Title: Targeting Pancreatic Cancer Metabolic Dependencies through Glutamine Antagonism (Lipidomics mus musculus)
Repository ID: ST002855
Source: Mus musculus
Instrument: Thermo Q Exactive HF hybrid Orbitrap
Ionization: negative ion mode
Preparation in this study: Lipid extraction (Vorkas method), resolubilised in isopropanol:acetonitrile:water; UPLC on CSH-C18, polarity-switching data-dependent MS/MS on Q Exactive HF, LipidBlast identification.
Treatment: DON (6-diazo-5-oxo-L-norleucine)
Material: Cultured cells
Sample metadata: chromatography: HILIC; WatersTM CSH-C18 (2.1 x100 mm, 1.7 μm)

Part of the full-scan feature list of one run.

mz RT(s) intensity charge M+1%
852.612 857 2.4e5 1 44
714.545 857 1.3e5 1 48
816.576 857 1.3e5 1 57
856.547 857 1.2e5 1 45
828.612 858 5.1e5 1 57
832.607 858 5.1e5 1 55
750.544 858 4.1e5 1 50
814.597 858 8.1e4 1 44
846.583 858 7.0e4 1 67
601.516 860 2.6e6 1 36
598.541 860 2.1e6 1 38
778.597 860 1.7e6 1 49
574.497 860 1.3e6 1 37
584.526 860 8.1e5 1 42
724.529 860 6.7e5 1 52
538.520 860 3.4e5 1 41
858.623 860 2.1e5 1 53
764.581 860 2.1e5 1 44
622.552 860 1.8e5 - -
860.600 860 1.6e5 1 49
630.531 860 1.1e5 - -
806.532 860 7.5e4 1 41
804.612 863 1.1e7 1 50
790.597 863 1.3e6 1 52
886.615 863 9.9e5 1 45
780.568 863 3.9e5 1 49
872.600 863 3.8e5 1 47
730.575 863 1.5e5 1 43
968.619 863 1.3e5 1 52
954.603 863 1.1e5 1 52
862.571 863 1.1e5 1 54
889.590 863 1.0e5 1 45
1551.213 863 8.7e4 - -
776.560 864 6.1e5 1 47
807.587 864 4.5e5 1 42
378.276 864 7.3e4 - -
830.628 866 4.4e6 1 50
752.560 866 9.9e5 1 53
854.628 866 6.0e5 1 48
816.612 866 4.9e5 1 46
